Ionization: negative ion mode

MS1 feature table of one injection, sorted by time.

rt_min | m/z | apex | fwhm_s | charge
10.61 | 134.895 | 1.8e1 | 7 | -
10.61 | 184.863 | 8.3e0 | 4 | -
10.61 | 123.902 | 8.1e0 | 8 | -
10.61 | 150.897 | 4.1e0 | 6 | -
10.62 | 197.806 | 3.3e1 | 4 | -
10.62 | 195.809 | 2.0e1 | 5 | -
10.63 | 144.920 | 1.3e1 | 13 | -
10.63 | 118.991 | 1.2e1 | 5 | -
10.63 | 174.829 | 8.1e0 | 4 | -
10.64 | 219.857 | 3.0e0 | 4 | -
10.66 | 100.929 | 2.7e1 | 15 | -
10.66 | 143.867 | 7.1e0 | 7 | -
10.66 | 195.861 | 3.8e0 | 4 | -
10.67 | 117.930 | 1.9e1 | 4 | -
10.67 | 199.856 | 9.1e0 | 4 | -
10.68 | 103.918 | 1.4e1 | 10 | -
10.68 | 199.806 | 1.4e1 | 4 | -
10.68 | 135.893 | 5.5e0 | 4 | -
10.69 | 225.799 | 6.1e0 | 5 | -
10.70 | 146.935 | 1.1e1 | 4 | -
10.71 | 125.869 | 2.5e1 | 3 | -
10.71 | 172.830 | 2.2e1 | 5 | -
10.72 | 162.837 | 2.0e1 | 5 | -
10.73 | 162.840 | 2.7e1 | 14 | -
10.73 | 206.972 | 1.5e1 | 3 | -
10.73 | 183.013 | 1.3e1 | 5 | -
10.74 | 114.935 | 1.6e1 | 4 | -
10.74 | 162.983 | 1.1e1 | 6 | -
10.74 | 112.987 | 8.1e0 | 7 | -
10.76 | 485.292 | 6.1e0 | 6 | -
10.76 | 125.872 | 3.4e1 | 12 | -
10.76 | 265.147 | 1.1e1 | 4 | -
10.77 | 170.829 | 2.1e1 | 8 | -
10.77 | 199.854 | 7.7e0 | 4 | -
10.78 | 129.863 | 5.1e0 | 4 | -
10.78 | 229.794 | 2.0e0 | 5 | -
10.79 | 418.977 | 1.3e1 | 4 | -
10.79 | 164.834 | 1.0e1 | 3 | -
10.80 | 146.936 | 1.3e1 | 6 | -
10.80 | 153.868 | 8.7e0 | 4 | -
10.80 | 113.929 | 4.1e0 | 5 | -
10.81 | 122.895 | 5.1e0 | 8 | -
10.82 | 160.841 | 3.0e1 | 7 | -
10.82 | 195.812 | 2.1e1 | 6 | -
10.82 | 405.265 | 1.7e1 | 3 | -
10.82 | 104.924 | 3.0e0 | 3 | -
10.82 | 144.925 | 1.1e1 | 6 | -
10.82 | 205.838 | 8.3e0 | 4 | -
10.82 | 177.860 | 5.7e0 | 4 | -
10.83 | 195.808 | 2.7e1 | 5 | -
10.84 | 207.832 | 1.2e1 | 6 | -
10.84 | 137.891 | 4.1e0 | 5 | -
10.85 | 113.923 | 4.1e0 | 5 | -
10.86 | 161.859 | 1.5e1 | 5 | -
10.86 | 168.838 | 1.3e1 | 9 | -
10.86 | 144.922 | 1.2e1 | 5 | -
10.86 | 103.923 | 1.0e1 | 6 | -
10.86 | 151.879 | 8.1e0 | 7 | -
10.87 | 117.927 | 2.9e1 | 24 | -
10.87 | 178.976 | 9.1e0 | 3 | -
10.88 | 137.005 | 3.3e1 | 4 | -
10.89 | 206.974 | 1.8e1 | 9 | -
10.89 | 199.799 | 1.4e1 | 5 | -
10.90 | 135.895 | 9.1e0 | 4 | -
10.90 | 118.995 | 4.1e0 | 4 | -
10.90 | 118.907 | 3.7e0 | 7 | -
10.92 | 205.836 | 1.1e1 | 3 | -
10.92 | 229.023 | 4.1e0 | 3 | -
10.93 | 100.932 | 2.7e1 | 7 | -
10.93 | 102.947 | 2.1e1 | 19 | -
10.93 | 405.263 | 1.8e1 | 5 | -
10.93 | 179.841 | 8.1e0 | 5 | -
10.93 | 164.832 | 9.0e0 | 8 | -
10.94 | 151.877 | 6.1e0 | 4 | -
10.94 | 112.985 | 6.1e0 | 6 | -
10.98 | 159.864 | 1.1e1 | 4 | -
10.98 | 101.940 | 8.1e0 | 4 | -
10.98 | 162.842 | 2.2e1 | 5 | -
10.98 | 145.927 | 1.2e1 | 6 | -
10.98 | 174.874 | 9.1e0 | 6 | -
10.98 | 200.871 | 5.1e0 | 4 | -
10.99 | 170.832 | 2.4e1 | 21 | -
11.00 | 134.894 | 2.4e1 | 13 | -
11.01 | 161.860 | 1.7e1 | 5 | -
11.01 | 151.874 | 5.1e0 | 6 | -
11.02 | 197.807 | 2.9e1 | 20 | -
11.02 | 297.148 | 1.0e1 | 6 | -
11.02 | 176.828 | 5.8e0 | 6 | -
11.03 | 263.864 | 5.1e0 | 3 | -
11.04 | 162.835 | 2.2e1 | 11 | -
11.04 | 155.863 | 5.8e0 | 5 | -
11.04 | 171.890 | 5.1e0 | 4 | -
11.05 | 141.869 | 1.4e1 | 6 | -
11.06 | 125.873 | 3.5e1 | 16 | -
11.06 | 265.143 | 2.0e1 | 4 | -
11.06 | 134.988 | 1.3e1 | 3 | -
11.06 | 179.858 | 6.1e0 | 3 | -
11.07 | 178.981 | 1.0e1 | 3 | -
11.08 | 272.786 | 9.1e0 | 3 | -
11.08 | 153.872 | 8.1e0 | 4 | -
